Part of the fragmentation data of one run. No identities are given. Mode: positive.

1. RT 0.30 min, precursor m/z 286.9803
56.9653 4
62.9822 14
96.9335 2
110.9200 2
116.9927 3
149.0128 4
152.9600 12
161.0189 4
164.9205 5
166.9166 4
242.9913 77
246.9806 3
260.9388 4
272.9590 4
286.9808 100

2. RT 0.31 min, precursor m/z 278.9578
56.9653 9
70.0587 1
81.9916 1
84.9597 1
86.0599 1
88.0757 1
100.9911 5
116.0709 1
119.0017 5
144.9811 5
149.0234 1
156.8455 1
162.9917 10
163.0277 1
166.9686 1
170.9701 19
174.0072 1
190.9857 1
197.0791 1
198.8966 1
210.9592 1
213.9843 1
216.9068 3
254.9485 3
272.9588 6
274.9060 1
278.9582 100

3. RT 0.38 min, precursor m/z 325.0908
56.9652 2
89.0600 1
100.9910 2
119.0016 4
122.8422 1
128.9857 2
145.0175 2
146.9964 3
155.0681 4
163.0279 15
173.0785 16
175.0036 1
179.0007 1
181.0384 2
205.0133 1
207.0537 5
217.0391 9
217.1048 16
227.1263 1
231.0841 28
232.0868 2
235.0332 2
242.1076 2
243.1071 1
263.0627 2
281.0007 2
307.0824 13
325.0940 100

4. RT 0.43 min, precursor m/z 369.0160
56.9653 8
100.9912 7
110.9755 2
119.0016 13
128.9859 3
137.0122 2
143.0013 2
145.0179 8
146.9968 8
163.0279 47
173.0789 10
181.0389 14
189.0437 32
199.0945 8
207.0543 100
217.0383 16
217.1050 50
243.0546 9
261.0645 43
261.1312 12
263.0263 3
307.0163 3
307.0833 7
325.0269 60
351.1090 13
369.0191 14

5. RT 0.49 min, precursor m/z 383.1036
142.1145 3
163.0280 3
173.0784 4
185.0785 4
187.0578 5
207.0541 5
217.1052 28
221.0345 5
231.0831 19
233.9427 2
235.0350 5
252.1991 3
261.1309 14
265.0464 3
275.1094 25
279.0620 10
301.0981 4
307.0880 5
323.0843 5
332.2058 3
337.0949 4
365.0890 10
383.1039 100

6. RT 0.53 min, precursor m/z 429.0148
179.0006 13
205.0161 27
248.0323 6
249.0422 100
250.0452 5
429.0159 7

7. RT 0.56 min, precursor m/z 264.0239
72.9376 4
116.9634 22
130.9789 11
134.9741 14
146.9743 7
148.9899 20
160.9897 3
176.9849 5
179.0002 34
180.0026 4
193.0161 38
194.0181 4
205.0161 100
206.0187 16
219.0316 19
220.0341 4
223.0267 5
247.0477 3
264.0247 8

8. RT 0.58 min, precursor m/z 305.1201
173.0784 2
215.0898 21
231.0849 10
305.1212 100

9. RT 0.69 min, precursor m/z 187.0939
55.9349 5
88.0215 6
104.0385 4
105.0700 5
113.9639 27
123.9459 4
131.9746 9
164.9845 5
181.9511 4
187.0943 100

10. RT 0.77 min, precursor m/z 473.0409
59.0745 3
205.0166 21
218.7698 4
222.0186 7
229.2088 4
249.0421 37
257.0729 4
293.0683 100
294.0699 5

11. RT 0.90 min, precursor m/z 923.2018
275.1108 13
297.0917 100
298.0963 11
314.2492 2

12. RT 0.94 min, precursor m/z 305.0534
56.9653 6
90.9479 6
117.9349 4
133.0175 37
151.0280 20
159.0336 5
173.9971 5
177.0058 5
177.0437 100
191.0212 5
192.0081 31
193.0162 8
195.0547 26
203.0203 15
217.0354 5
219.0320 36
221.0706 4
222.0188 50
235.0848 31
235.9990 26
247.0477 53
248.0340 5
261.0637 20
273.0942 8
276.0296 5
281.0143 14
287.1276 4
305.0548 88

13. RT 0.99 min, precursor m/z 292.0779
56.9653 20
70.9808 8
88.9911 3
115.0070 6
119.0019 5
133.0173 62
151.0280 36
159.0329 6
163.0282 15
177.0437 100
178.0474 10
189.0436 7
195.0543 18
203.0593 18
205.0159 5
207.0543 20
221.0701 62
222.0186 3
222.0744 12
233.0701 11
247.0854 24
248.0892 5
249.0421 5
251.0802 8
265.0958 15
273.0948 23
274.0992 6
292.0800 16

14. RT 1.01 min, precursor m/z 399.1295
163.8717 2
246.1104 2
251.0011 2
257.0844 4
305.1568 100
306.1611 5
335.1663 10
399.1288 15

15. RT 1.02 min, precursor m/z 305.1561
56.9652 4
70.9810 1
133.0175 15
151.0283 7
177.0438 42
192.0087 2
195.0538 8
221.0332 1
221.0700 4
222.0190 7
229.0695 4
235.0846 11
247.0476 6
261.0646 3
273.0945 64
274.0993 2
279.0754 2
305.1572 100

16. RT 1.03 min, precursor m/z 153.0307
56.9653 9
70.9423 4
74.9755 2
89.0074 4
91.0229 3
94.0651 3
98.0126 18
104.0308 9
107.0179 5
107.9601 9
108.9612 6
109.9588 22
110.0307 3
111.0204 12
111.9683 8
112.0758 4
113.0360 6
120.0257 24
124.0283 13
129.9789 3
132.9810 3
133.0335 100
139.0335 4
142.0389 5
150.9915 10
151.0280 2
153.0310 17

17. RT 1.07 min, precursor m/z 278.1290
259.1154 100
260.1188 22
278.1297 17

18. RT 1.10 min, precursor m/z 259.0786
187.0580 100
236.9881 4
254.9989 3
259.0794 64

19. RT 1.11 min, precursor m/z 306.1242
151.0274 2
177.0440 16
187.0579 2
207.0549 3
211.2621 2
231.0837 8
233.0699 9
235.0860 3
251.0810 2
273.0945 100
274.0979 20
306.1231 17

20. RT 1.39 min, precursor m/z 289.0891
140.0114 3
140.9255 3
165.1821 3
166.9699 3
185.1043 3
226.9555 4
229.0511 17
231.0840 13
240.9598 3
289.0895 100

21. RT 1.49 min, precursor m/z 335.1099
53.9855 3
73.8783 3
109.0966 3
124.0069 3
177.0441 5
207.0552 5
232.0880 18
259.1167 4
277.0963 5
291.0764 5
317.0865 4
317.1208 100
328.2544 4
335.1135 56

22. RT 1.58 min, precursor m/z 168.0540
56.9653 18
71.0495 4
91.0231 4
102.1234 4
104.0310 7
105.9630 100
109.0287 4
113.0361 6
116.9666 28
117.0384 16
119.0017 6
123.9737 6
126.0437 40
133.0174 5
137.0119 5
139.0517 93
139.0756 4
139.9820 27
141.0549 4
144.9610 7
147.0392 5
148.0569 16
149.0236 7
149.9525 7
150.0014 32
151.0285 5
160.0574 21
163.0283 14

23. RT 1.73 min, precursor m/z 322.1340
56.9653 3
100.9910 3
119.0019 5
145.0174 2
163.0278 14
181.0388 3
189.0437 11
207.0546 24
233.0700 26
234.0731 4
251.0805 14
263.1372 3
277.0959 26
278.0988 5
303.1414 100
304.1451 27
322.1313 12

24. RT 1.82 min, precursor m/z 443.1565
349.1841 100
350.1878 13
379.1942 10
385.8114 2
443.1610 15

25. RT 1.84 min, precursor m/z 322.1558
261.1323 3
262.1345 3
263.1364 13
264.1392 3
303.1415 100
304.1450 26

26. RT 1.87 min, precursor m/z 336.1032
56.9654 7
119.0019 8
133.0175 15
151.0285 10
163.0284 33
177.0439 35
181.0386 5
189.0437 15
195.0542 6
203.0597 8
207.0546 37
216.9846 10
221.0701 26
233.0701 100
234.0738 16
234.9949 11
247.0854 17
250.9675 10
251.0807 69
252.0843 6
253.0058 6
265.0962 8
277.0062 7
277.0949 28
278.0998 8
317.1208 21
318.1241 5
336.1072 58

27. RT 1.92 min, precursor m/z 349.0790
52.0176 1
56.9653 3
97.9245 2
103.0284 1
119.0016 6
131.8309 1
133.0171 14
151.0280 3
157.0180 3
163.0274 3
175.0276 6
177.0436 28
189.0438 2
195.0540 2
201.0446 3
203.0593 11
207.0552 2
219.0547 6
221.0700 31
233.0709 2
247.0495 3
247.0850 4
251.0815 2
263.0547 2
291.0750 23
317.1209 28
349.0832 100

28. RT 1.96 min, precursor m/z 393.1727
129.9160 5
134.9725 4
256.9967 5
279.8810 5
319.1367 21
393.1742 100

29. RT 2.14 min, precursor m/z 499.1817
133.1005 2
209.0097 2
349.1844 5
417.2107 100
418.2145 12
499.1830 52

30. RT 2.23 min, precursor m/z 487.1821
86.0782 4
195.9977 6
237.0614 5
304.9184 5
393.2110 100
394.2121 5
415.0551 6
423.2193 11

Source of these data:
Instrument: Q Exactive
Run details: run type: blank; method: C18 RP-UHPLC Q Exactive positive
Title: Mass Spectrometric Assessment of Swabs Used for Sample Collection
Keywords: Swab, metabolomics, GNPS, feces
